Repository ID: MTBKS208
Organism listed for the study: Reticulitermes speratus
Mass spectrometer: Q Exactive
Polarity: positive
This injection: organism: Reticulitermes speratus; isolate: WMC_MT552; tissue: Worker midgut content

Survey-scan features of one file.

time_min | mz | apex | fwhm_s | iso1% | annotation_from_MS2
8.44 | 752.516 | 3.0e5 | 10 | 54 |
8.50 | 708.490 | 4.4e5 | 9 | 40 |
8.59 | 664.464 | 5.7e5 | 9 | 37 | C34H66NO11+
8.65 | 620.437 | 6.9e5 | 11 | 36 | C32H62NO10+
8.71 | 576.411 | 7.2e5 | 9 | 33 |
8.80 | 532.385 | 6.1e5 | 11 | 32 |
8.82 | 332.331 | 3.5e5 | 10 | 28 |
8.86 | 488.358 | 4.6e5 | 10 | 28 |
8.93 | 444.332 | 3.6e5 | 10 | 26 |
8.96 | 247.227 | 2.3e5 | 9 | 15 |
8.96 | 308.279 | 2.1e5 | 10 | 19 | C16H38NO4+
8.96 | 264.253 | 1.4e5 | 9 | 15 | C14H34NO3+
8.99 | 400.306 | 2.5e5 | 11 | 20 |
9.51 | 329.211 | 1.5e5 | 10 | 27 |
10.26 | 298.274 | 3.9e5 | 9 | 19 | C18H36NO2+
10.26 | 280.263 | 3.8e5 | 9 | 19 |
10.59 | 360.990 | 2.2e5 | 238 | - |
10.62 | 328.915 | 1.7e5 | 10 | 22 |
10.62 | 289.990 | 1.6e5 | 563 | - |
10.75 | 520.340 | 1.5e5 | 15 | 39 |
10.89 | 372.347 | 1.5e5 | 12 | 30 | C22H46NO3+
10.98 | 340.394 | 2.6e5 | 10 | 25 |
11.74 | 409.306 | 2.5e5 | 12 | 30 |
11.78 | 433.306 | 5.0e5 | 10 | 23 | C25H41N2O4+
12.24 | 506.288 | 5.1e5 | 12 | 30 |
12.64 | 496.340 | 1.9e5 | 13 | 34 |
12.82 | 426.358 | 4.8e5 | 12 | 27 | C25H48NO4+
13.04 | 336.326 | 1.5e5 | 11 | 28 | C22H42NO+
13.16 | 237.091 | 1.6e5 | 1389 | - |
13.48 | 336.326 | 1.4e5 | 12 | 31 |
13.60 | 385.306 | 6.0e5 | 11 | 25 | Gln-C16:0, C21H40N2O4 [M+H]+
13.60 | 407.288 | 1.4e5 | 11 | - |
13.66 | 522.356 | 1.2e6 | 15 | 29 | C26H53NO7P+
13.98 | 614.484 | 1.5e5 | 30 | - |
14.12 | 336.326 | 5.1e5 | 9 | 26 |
14.12 | 480.309 | 4.3e5 | 13 | 28 | LPE 18:1, C23H46NO7P [M+H]+
14.27 | 526.432 | 2.3e5 | 32 | - | C27H60NO8+
14.45 | 570.458 | 1.8e5 | 30 | 34 | C29H64NO9+
14.48 | 482.405 | 2.3e5 | 28 | - | C25H56NO7+
14.56 | 522.356 | 4.5e5 | 18 | 29 | LPC 18:1, C26H52NO7P [M+H]+
14.56 | 352.321 | 3.6e5 | 12 | 24 |
14.72 | 411.322 | 2.5e6 | 12 | 25 |
14.72 | 433.304 | 5.5e5 | 12 | 28 |
14.72 | 449.278 | 2.0e5 | 12 | - |
14.78 | 280.263 | 5.7e6 | 10 | 20 |
14.78 | 263.237 | 4.4e5 | 10 | 21 | C18H31O+
14.78 | 297.290 | 1.8e5 | 10 | 22 |
14.92 | 438.379 | 2.1e5 | 30 | 29 |
15.00 | 480.309 | 2.5e5 | 12 | 30 | LPE 18:1, C23H46NO7P [M+H]+
15.06 | 674.440 | 1.6e5 | 31 | 42 |
15.17 | 508.304 | 7.0e5 | 10 | 28 | C24H47NO8P+
15.43 | 411.322 | 4.7e5 | 12 | 28 |
15.49 | 495.427 | 1.4e5 | 10 | 39 |
15.57 | 280.263 | 2.9e5 | 10 | 19 |
16.54 | 654.333 | 1.0e6 | 10 | 38 |
16.54 | 637.305 | 1.9e5 | 10 | 31 |
16.63 | 650.440 | 1.6e5 | 31 | - |
16.91 | 256.263 | 8.8e5 | 11 | 18 |
17.13 | 435.395 | 7.9e5 | 11 | 33 | C27H51N2O2+
17.34 | 354.337 | 1.5e5 | 10 | - | C22H44NO2+
17.63 | 676.455 | 5.8e5 | 52 | 38 |
17.69 | 354.337 | 6.9e5 | 10 | 26 | C22H44NO2+
17.69 | 336.326 | 2.8e5 | 10 | 25 |
17.91 | 366.232 | 2.3e5 | 9 | 16 |
17.94 | 282.279 | 3.2e7 | 9 | 20 |
17.94 | 563.551 | 4.4e6 | 9 | 40 | C36H71N2O2+
17.94 | 299.306 | 5.2e5 | 9 | 17 | C18H39N2O+
17.94 | 265.253 | 4.8e5 | 7 | 21 |
17.94 | 441.254 | 2.5e5 | 11 | 22 |
17.94 | 634.408 | 2.2e5 | 47 | - |
18.15 | 413.337 | 2.2e5 | 10 | 23 | C23H44N2O4 [M+H]+
18.69 | 282.279 | 1.8e5 | 20 | 24 |
18.69 | 435.395 | 1.7e5 | 19 | 32 |
19.09 | 394.217 | 2.0e5 | 10 | 26 |
19.12 | 308.295 | 1.9e5 | 10 | 25 |
19.26 | 436.379 | 2.8e5 | 10 | 33 | C27H50NO3+
19.64 | 228.196 | 8.5e5 | 12 | 15 |
19.64 | 424.282 | 4.2e5 | 10 | 28 |
19.64 | 408.308 | 2.4e5 | 12 | 30 |
19.64 | 431.384 | 2.2e5 | 9 | 38 |
20.16 | 384.347 | 3.0e5 | 59 | 28 | C23H46NO3+
20.21 | 338.342 | 1.8e5 | 57 | - |
20.66 | 334.310 | 3.3e5 | 8 | 22 | C22H40NO+
20.72 | 379.014 | 5.3e5 | 7 | 14 |
20.72 | 256.087 | 1.5e5 | 17 | - |
20.75 | 431.385 | 1.8e5 | 11 | 22 |
20.78 | 228.196 | 6.5e5 | 11 | 13 |
20.78 | 424.282 | 3.7e5 | 11 | 20 |
20.78 | 244.191 | 2.9e5 | 11 | 20 | C13H26NO3+
20.78 | 408.308 | 2.3e5 | 11 | 24 |
21.04 | 334.310 | 1.3e5 | 16 | - | C22H40NO+
21.44 | 471.301 | 2.6e5 | 12 | 27 |
21.44 | 447.326 | 1.7e5 | 14 | 27 |
21.44 | 490.332 | 1.6e5 | 11 | 33 |
21.52 | 284.295 | 1.0e6 | 14 | 20 |
22.11 | 310.310 | 2.5e6 | 11 | 22 |
22.16 | 456.290 | 3.1e5 | 10 | 31 |
22.16 | 437.259 | 1.8e5 | 10 | 24 |
22.16 | 473.342 | 1.5e5 | 10 | 28 |
22.32 | 930.427 | 1.8e5 | 11 | 74 |
22.34 | 902.396 | 5.7e6 | 11 | 60 |
22.34 | 885.368 | 1.8e6 | 11 | 58 |
22.34 | 923.325 | 1.3e6 | 11 | 58 |
22.34 | 907.351 | 9.2e5 | 11 | 62 |
22.76 | 436.342 | 2.9e5 | 17 | 27 |
22.79 | 391.284 | 5.6e6 | 39 | 28 |
22.79 | 429.240 | 9.7e5 | 32 | 26 |
22.79 | 413.266 | 9.2e5 | 30 | 23 |
23.03 | 551.490 | 2.3e5 | 11 | 41 |
23.14 | 336.326 | 2.3e6 | 10 | 26 | C22H41NO [M+H]+
23.20 | 491.457 | 1.5e5 | 13 | 48 |
23.29 | 371.316 | 2.4e5 | 21 | 29 | C22H43O4+
23.83 | 336.326 | 1.9e5 | 15 | 15 |
24.56 | 491.457 | 1.1e6 | 12 | 32 | C31H59N2O2+
24.56 | 531.450 | 1.7e5 | 10 | 29 |
24.56 | 547.424 | 1.4e5 | 10 | 44 |
25.04 | 638.337 | 2.3e5 | 10 | 47 |
25.62 | 493.350 | 2.3e5 | 19 | 40 |
25.62 | 312.326 | 1.7e5 | 11 | 18 |
25.66 | 488.395 | 1.9e6 | 19 | 33 |
25.66 | 419.316 | 1.9e6 | 63 | 28 |
25.66 | 509.324 | 4.3e5 | 19 | 26 |
25.66 | 518.363 | 2.7e5 | 12 | 39 |
25.66 | 327.253 | 1.9e5 | 19 | 17 |
25.69 | 499.332 | 2.9e5 | 12 | 33 |
25.69 | 475.358 | 1.9e5 | 12 | 30 |
25.73 | 457.272 | 4.2e5 | 37 | 33 |
25.75 | 441.298 | 3.1e5 | 66 | - |
25.75 | 519.489 | 1.4e5 | 12 | - |
25.79 | 780.548 | 1.5e5 | 8 | - |
25.83 | 491.457 | 5.0e5 | 14 | 40 |
25.86 | 338.362 | 4.5e5 | 10 | - |
25.86 | 338.369 | 1.7e5 | 12 | - |
25.86 | 438.267 | 1.6e5 | 12 | - |
25.89 | 338.342 | 8.1e7 | 12 | 24 |
25.89 | 675.677 | 1.2e7 | 10 | 50 |
25.89 | 355.368 | 2.5e6 | 12 | 21 |
25.89 | 321.315 | 8.8e5 | 10 | 25 | C22H41O+
25.89 | 422.294 | 4.8e5 | 10 | 22 |
25.89 | 497.316 | 4.6e5 | 10 | 19 |
25.89 | 360.324 | 4.1e5 | 14 | 21 |
25.89 | 376.297 | 2.7e5 | 14 | 30 |
25.89 | 490.282 | 1.9e5 | 10 | - |
25.89 | 489.816 | 1.9e5 | 25 | 43 |
25.89 | 511.368 | 1.8e5 | 10 | - |
25.89 | 451.426 | 1.4e5 | 12 | - |
25.92 | 338.414 | 2.5e5 | 6 | - |
25.92 | 482.352 | 1.6e5 | 12 | - |
26.30 | 492.441 | 4.0e5 | 12 | 32 |
26.60 | 338.342 | 7.6e5 | 13 | 26 |
27.23 | 547.520 | 1.5e5 | 10 | 35 |
27.23 | 433.331 | 1.3e5 | 79 | - |
27.54 | 492.441 | 1.5e5 | 13 | 40 |
27.92 | 822.483 | 1.4e5 | 10 | 53 |
27.94 | 801.553 | 2.9e5 | 10 | 50 |
28.40 | 677.433 | 2.1e5 | 10 | 45 |
28.42 | 694.460 | 1.6e5 | 9 | 36 |
29.02 | 444.405 | 8.0e6 | 12 | 28 | C26H54NO4+
29.02 | 427.378 | 5.3e6 | 14 | 28 | C26H51O4+
29.02 | 465.334 | 1.9e6 | 14 | 28 |
29.02 | 449.360 | 1.5e6 | 14 | 29 |
29.05 | 472.436 | 3.6e5 | 14 | 35 |
29.17 | 462.147 | 3.6e6 | 12 | 41 |
29.17 | 445.120 | 6.0e5 | 12 | 37 |
29.23 | 447.347 | 1.8e5 | 12 | 33 |
29.26 | 340.357 | 4.0e5 | 12 | 28 |
29.31 | 366.373 | 1.8e6 | 11 | 26 |
29.39 | 675.544 | 2.6e5 | 14 | 46 | SM 32:1;O2, C37H75N2O6P [M+H]+
29.51 | 876.561 | 1.9e5 | 11 | 48 | PI 36:4, C45H79O13P [M+NH4]+
29.58 | 886.401 | 3.0e6 | 11 | 62 |
29.58 | 869.373 | 1.6e6 | 11 | 60 |
29.58 | 907.330 | 1.6e6 | 11 | 66 |
29.58 | 891.356 | 9.6e5 | 11 | 55 |
29.58 | 832.571 | 2.2e5 | 24 | - |
29.58 | 914.432 | 1.5e5 | 11 | 48 |
29.80 | 630.494 | 1.4e5 | 12 | 47 |
29.86 | 416.389 | 1.4e5 | 12 | 35 | C28H50NO+
29.88 | 704.523 | 2.7e5 | 22 | 41 | PC 30:1, C38H74NO8P [M+H]+
29.97 | 617.502 | 1.5e5 | 15 | 35 |
30.39 | 531.408 | 1.9e5 | 10 | 33 |
30.41 | 644.510 | 2.1e5 | 10 | 44 | C36H70NO8+
30.47 | 630.494 | 2.8e5 | 12 | 40 |
30.47 | 662.476 | 2.7e5 | 12 | 41 |
30.59 | 730.539 | 7.8e5 | 15 | 44 | C40H77NO8P+
30.77 | 808.571 | 1.6e5 | 24 | 43 |
30.86 | 852.561 | 3.2e5 | 12 | 50 | PI 34:2, C43H79O13P [M+NH4]+
31.03 | 677.523 | 2.3e5 | 11 | 36 | C36H73N2O7P [M+H]+
31.03 | 658.527 | 2.0e5 | 11 | 36 |
31.06 | 902.577 | 6.8e5 | 12 | 54 | C47H85NO13P+
31.06 | 644.510 | 3.3e5 | 10 | 42 | C36H70NO8+
31.06 | 907.532 | 2.2e5 | 10 | 50 | C47H81O13P [M+Na]+
31.17 | 688.492 | 2.5e5 | 10 | 46 |
31.20 | 701.560 | 1.1e6 | 14 | 44 | SM 34:2;O2, C39H77N2O6P [M+H]+
31.20 | 899.504 | 5.2e5 | 12 | 44 |
31.20 | 861.550 | 2.2e5 | 12 | 48 | C45H81O13P [M+H]+
31.20 | 723.541 | 1.5e5 | 12 | 32 | C39H77N2NaO6P+
31.23 | 878.577 | 2.4e6 | 12 | 49 | PI 36:3, C45H81O13P [M+NH4]+
31.23 | 883.532 | 6.3e5 | 12 | 52 | C45H81NaO13P+
31.23 | 601.519 | 1.5e5 | 12 | 47 |
31.27 | 756.554 | 5.6e5 | 23 | 52 | PC 34:3, C42H78NO8P [M+H]+
31.30 | 834.586 | 5.5e5 | 21 | 55 |
31.40 | 677.523 | 3.5e5 | 13 | 46 |
31.45 | 808.571 | 2.3e5 | 21 | 39 |
31.48 | 744.555 | 2.9e5 | 18 | 42 | C41H79NO8P+
31.57 | 806.570 | 2.3e5 | 29 | - | PC 38:6, C46H80NO8P [M+H]+
31.59 | 661.528 | 2.1e5 | 16 | 46 |
31.66 | 706.539 | 1.8e5 | 13 | 39 | PC 30:0, C38H76NO8P [M+H]+
31.69 | 658.527 | 2.5e5 | 11 | 37 |
31.72 | 643.518 | 3.7e5 | 21 | - |
31.75 | 782.570 | 2.4e6 | 14 | 49 |
31.81 | 808.585 | 1.5e5 | 11 | - |
31.84 | 792.539 | 3.5e5 | 19 | 43 |
31.84 | 1210.815 | 2.6e5 | 9 | 70 |
31.98 | 834.586 | 7.6e5 | 18 | 55 |
31.98 | 551.407 | 1.6e5 | 11 | 39 |
31.98 | 529.424 | 1.4e5 | 13 | 48 |
32.01 | 546.452 | 3.4e5 | 11 | 40 |
32.01 | 644.510 | 2.5e5 | 13 | 38 |
32.01 | 567.381 | 2.3e5 | 13 | 35 |
32.01 | 528.418 | 2.1e5 | 11 | - |
32.04 | 706.539 | 4.4e5 | 15 | 40 | PC 30:0, C38H76NO8P [M+H]+
32.08 | 866.576 | 1.9e5 | 12 | 44 | PI 35:2, C44H81O13P [M+NH4]+
32.11 | 854.576 | 1.4e5 | 10 | 63 | PI 34:1, C43H81O13P [M+NH4]+
32.15 | 536.166 | 1.9e7 | 10 | 52 |
32.15 | 703.575 | 2.3e6 | 14 | 44 |
32.15 | 725.557 | 2.5e5 | 16 | 39 |
32.15 | 904.593 | 1.9e5 | 12 | 58 | PI 38:4, C47H83O13P [M+NH4]+
32.28 | 691.539 | 1.6e5 | 16 | 38 |
32.31 | 740.523 | 9.8e5 | 12 | 47 | PE 36:4, C41H74NO8P [M+H]+
32.31 | 762.505 | 1.8e5 | 12 | 47 | C41H74NO8P [M+Na]+
32.31 | 658.527 | 1.7e5 | 12 | 48 |
32.31 | 770.569 | 1.5e5 | 18 | 50 |
32.35 | 661.528 | 1.6e5 | 14 | 36 |
32.38 | 715.576 | 1.8e5 | 18 | 36 | SM 35:2;O2, C40H79N2O6P [M+H]+
32.38 | 770.511 | 1.4e5 | 18 | 43 |
32.41 | 732.555 | 4.1e6 | 18 | 44 |
32.41 | 754.536 | 2.6e5 | 18 | 42 |
32.45 | 792.539 | 3.9e5 | 18 | 57 |
32.48 | 854.576 | 2.4e5 | 12 | 48 |
32.58 | 690.507 | 8.0e5 | 11 | 38 |
32.58 | 712.490 | 1.7e5 | 11 | - |
32.69 | 645.533 | 7.9e5 | 28 | 41 |
32.69 | 667.515 | 2.1e5 | 28 | 37 |
32.80 | 880.592 | 2.4e6 | 13 | 50 | PI 36:2, C45H83O13P [M+NH4]+
32.80 | 901.520 | 5.6e5 | 11 | 48 |
32.80 | 863.566 | 2.7e5 | 11 | 46 |
32.80 | 413.378 | 2.4e5 | 11 | 29 |
32.80 | 603.535 | 2.2e5 | 11 | 46 | C39H72O5 [M+H-H2O]+
32.84 | 885.547 | 7.3e5 | 11 | 50 |
32.84 | 720.554 | 3.1e5 | 19 | 51 | PC 31:0, C39H78NO8P [M+H]+
32.84 | 923.504 | 1.4e5 | 11 | 54 |
32.94 | 690.507 | 2.2e6 | 11 | 43 |
32.94 | 712.489 | 4.8e5 | 11 | 37 |
32.94 | 717.591 | 2.8e5 | 47 | 41 | SM 35:1;O2, C40H81N2O6P [M+H]+
32.94 | 728.464 | 2.5e5 | 13 | 43 |
32.94 | 783.573 | 1.6e5 | 15 | - |
32.97 | 705.591 | 1.9e5 | 19 | 48 | SM 34:0;O2, C39H81N2O6P [M+H]+
33.05 | 904.592 | 6.2e5 | 13 | 61 |
33.05 | 909.548 | 2.0e5 | 13 | 56 |
33.05 | 925.520 | 1.6e5 | 13 | 41 |
33.08 | 758.570 | 8.6e6 | 17 | 48 | PC 34:2, C42H80NO8P [M+H]+
33.08 | 780.552 | 4.4e5 | 17 | 48 |
33.08 | 796.526 | 3.0e5 | 17 | 52 |
33.08 | 668.619 | 1.5e5 | 13 | 40 |
33.12 | 702.588 | 2.7e5 | 10 | 35 |
33.12 | 724.571 | 1.6e5 | 10 | 48 |
33.15 | 746.570 | 1.5e6 | 21 | 43 |
33.19 | 880.592 | 1.6e6 | 12 | 51 | PI 36:2, C45H83O13P [M+NH4]+
33.19 | 885.547 | 5.1e5 | 12 | 44 | C45H83O13P [M+Na]+
33.19 | 901.520 | 3.9e5 | 12 | 48 |
33.19 | 863.565 | 1.9e5 | 12 | 42 |
33.22 | 808.586 | 1.3e6 | 19 | 55 |
33.37 | 554.515 | 1.9e5 | 11 | 29 |
33.40 | 806.568 | 2.5e6 | 13 | 41 |
33.40 | 822.542 | 2.0e6 | 13 | 50 |
33.40 | 874.556 | 2.9e5 | 11 | 43 |
33.40 | 784.662 | 2.4e5 | 15 | - |
33.40 | 784.647 | 1.7e5 | 10 | - |
33.40 | 795.577 | 1.6e5 | 9 | 76 |
33.40 | 943.560 | 1.6e5 | 15 | 66 |
33.40 | 658.528 | 1.4e5 | 11 | - |
33.40 | 547.400 | 1.4e5 | 11 | - |
33.44 | 784.586 | 4.1e7 | 13 | 49 |
33.44 | 810.600 | 3.9e5 | 15 | 52 |
33.44 | 868.537 | 2.6e5 | 15 | 50 |
33.44 | 884.512 | 2.2e5 | 11 | 45 |
33.44 | 411.770 | 2.1e5 | 13 | - |
33.44 | 890.530 | 1.8e5 | 13 | 57 |
33.44 | 659.551 | 1.7e5 | 21 | - |
33.54 | 705.555 | 2.5e5 | 17 | 44 |
33.57 | 788.545 | 3.5e5 | 62 | 51 | PS 36:2, C42H78NO10P [M+H]+
33.61 | 754.479 | 2.0e5 | 15 | 40 |
33.65 | 716.523 | 1.3e6 | 15 | 46 | C39H75NO8P+
33.65 | 738.505 | 2.5e5 | 15 | 47 |
33.69 | 704.523 | 3.5e5 | 15 | 37 |
33.69 | 573.901 | 2.7e5 | 11 | 15 |
33.73 | 729.591 | 1.8e6 | 28 | 46 | SM 36:2;O2, C41H81N2O6P [M+H]+
33.73 | 554.515 | 2.6e5 | 11 | 33 |
33.73 | 751.573 | 2.0e5 | 28 | 45 | C41H81N2O6P [M+Na]+
33.76 | 766.539 | 9.2e5 | 10 | 62 | PE 38:5, C43H76NO8P [M+H]+
33.79 | 484.452 | 3.3e5 | 13 | 32 | C33H58NO+
33.90 | 772.586 | 1.8e6 | 19 | 44 | C43H83NO8P+
33.94 | 705.555 | 2.7e5 | 12 | 30 |
33.94 | 848.473 | 1.7e5 | 13 | 52 |
33.94 | 836.601 | 1.4e5 | 14 | 59 |
33.98 | 742.539 | 1.7e7 | 13 | 46 |
33.98 | 764.521 | 2.8e6 | 13 | 45 | C41H76NO8P [M+Na]+
33.98 | 780.495 | 1.9e6 | 13 | 47 |
33.98 | 786.502 | 4.5e5 | 13 | 46 |
33.98 | 802.477 | 4.1e5 | 13 | 50 |
33.98 | 826.492 | 3.6e5 | 13 | 45 |
33.98 | 842.464 | 2.0e5 | 11 | 48 |
33.98 | 601.520 | 1.8e5 | 11 | 35 |
33.98 | 864.448 | 1.7e5 | 13 | 48 |
33.98 | 798.458 | 1.4e5 | 13 | 42 |
33.98 | 841.459 | 1.4e5 | 13 | - |
34.02 | 518.494 | 3.3e5 | 10 | 38 | C34H65NO3 [M+H-H2O]+
34.02 | 574.460 | 1.4e5 | 13 | 40 |
34.08 | 689.560 | 1.9e5 | 31 | 41 |
34.11 | 704.523 | 1.6e5 | 12 | 41 |
34.15 | 1194.820 | 6.4e5 | 10 | 81 |
34.15 | 1215.749 | 1.9e5 | 10 | 74 |
34.25 | 671.549 | 3.4e5 | 29 | 42 |
34.32 | 810.602 | 3.5e5 | 17 | 48 | PC 38:4, C46H84NO8P [M+H]+
34.36 | 866.613 | 3.4e5 | 13 | 46 |
34.36 | 849.586 | 2.7e5 | 13 | 57 |
34.36 | 871.567 | 1.6e5 | 11 | 49 |
34.39 | 610.185 | 3.5e6 | 12 | 59 |
34.39 | 734.570 | 1.1e6 | 14 | 39 |
34.39 | 794.555 | 1.6e5 | 8 | 50 |
34.39 | 887.538 | 1.4e5 | 11 | 47 |
34.46 | 730.539 | 4.2e5 | 14 | 44 | C40H77NO8P+
34.53 | 484.452 | 3.3e5 | 10 | 36 | C33H58NO+
34.53 | 568.530 | 1.6e5 | 17 | 35 | C35H69NO4 [M+H]+
34.60 | 561.449 | 2.1e5 | 13 | 31 |
34.60 | 753.588 | 1.5e5 | 21 | 64 | C41H83N2NaO6P+
34.64 | 731.607 | 1.8e6 | 15 | 52 | SM 36:1;O2, C41H83N2O6P [M+H]+
34.64 | 882.608 | 7.5e5 | 11 | 50 |
34.64 | 577.423 | 4.9e5 | 13 | 34 |
34.64 | 556.494 | 4.8e5 | 13 | 31 | DG 30:1, C33H62O5 [M+NH4]+
34.64 | 887.563 | 2.5e5 | 11 | 47 |
34.64 | 903.536 | 1.9e5 | 11 | 44 |
34.67 | 760.586 | 4.4e7 | 15 | 46 | PC 34:1, C42H82NO8P [M+H]+
34.67 | 782.568 | 2.3e6 | 15 | 49 | C42H82NNaO8P+
34.67 | 798.542 | 2.0e6 | 15 | 52 |
34.67 | 850.555 | 2.2e5 | 15 | 57 |
34.67 | 866.529 | 2.0e5 | 15 | 86 |
34.67 | 919.561 | 1.6e5 | 15 | - |
34.67 | 862.511 | 1.4e5 | 21 | 44 |
34.71 | 844.538 | 2.9e5 | 15 | 50 |
34.71 | 771.575 | 2.5e5 | 13 | 92 |
34.71 | 860.512 | 1.7e5 | 10 | - |
34.71 | 882.495 | 1.5e5 | 15 | - |
34.71 | 399.770 | 1.4e5 | 13 | 51 |
34.77 | 770.606 | 3.7e5 | 15 | 42 |
34.77 | 743.607 | 2.8e5 | 17 | 43 | SM 37:2;O2, C42H83N2O6P [M+H]+
34.88 | 718.539 | 8.4e5 | 13 | - | PE 34:1, C39H76NO8P [M+H]+
34.88 | 605.316 | 1.7e5 | 14 | - |
34.88 | 750.544 | 1.6e5 | 16 | 50 |
34.95 | 538.520 | 6.2e5 | 13 | 35 |
34.95 | 892.546 | 5.5e5 | 13 | 68 |
34.95 | 467.301 | 5.4e5 | 68 | 22 |
34.95 | 412.777 | 4.3e5 | 16 | 49 |
34.95 | 489.315 | 4.2e5 | 39 | 17 |
34.95 | 692.523 | 3.0e5 | 11 | 42 | PE 32:0, C37H74NO8P [M+H]+
34.95 | 576.476 | 2.9e5 | 13 | - |
34.95 | 885.529 | 2.5e5 | 13 | - |
34.95 | 785.593 | 2.1e5 | 11 | - |
34.95 | 839.571 | 1.9e5 | 9 | 99 |
34.95 | 560.502 | 1.7e5 | 22 | - |
34.95 | 773.620 | 1.6e5 | 11 | - |
34.99 | 786.602 | 1.6e8 | 13 | 49 | PC 36:2, C44H84NO8P [M+H]+
34.99 | 824.557 | 9.8e6 | 11 | 48 | C44H84KNO8P+
34.99 | 808.583 | 8.2e6 | 13 | 47 |
34.99 | 797.592 | 1.2e6 | 9 | 105 |
34.99 | 805.576 | 8.2e5 | 9 | 66 |
34.99 | 870.555 | 6.8e5 | 16 | 54 |
34.99 | 876.572 | 6.2e5 | 13 | 50 |
34.99 | 816.571 | 5.9e5 | 11 | 102 |
34.99 | 809.084 | 5.5e5 | 11 | - |
34.99 | 945.576 | 4.3e5 | 16 | 66 |
34.99 | 886.529 | 4.1e5 | 13 | 59 |
34.99 | 908.512 | 3.9e5 | 11 | - |
34.99 | 924.483 | 3.6e5 | 11 | 40 |
34.99 | 909.535 | 2.2e5 | 13 | 44 |
34.99 | 843.086 | 2.2e5 | 11 | 65 |
34.99 | 813.562 | 2.1e5 | 9 | 83 |
34.99 | 938.542 | 2.1e5 | 13 | 70 |
34.99 | 847.555 | 2.0e5 | 9 | 157 |
34.99 | 954.516 | 2.0e5 | 13 | 44 |
34.99 | 969.485 | 1.9e5 | 9 | 87 |
34.99 | 906.556 | 1.8e5 | 11 | 58 |
34.99 | 868.540 | 1.8e5 | 11 | - |
34.99 | 882.516 | 1.4e5 | 16 | - |
35.03 | 786.364 | 1.4e5 | 13 | - |
35.07 | 748.585 | 6.5e5 | 18 | 49 | PC 33:0, C41H82NO8P [M+H]+
35.07 | 553.402 | 4.5e5 | 9 | 40 |
35.07 | 532.473 | 4.1e5 | 11 | 41 |
35.07 | 515.445 | 1.9e5 | 9 | - |
35.07 | 537.429 | 1.6e5 | 9 | - |
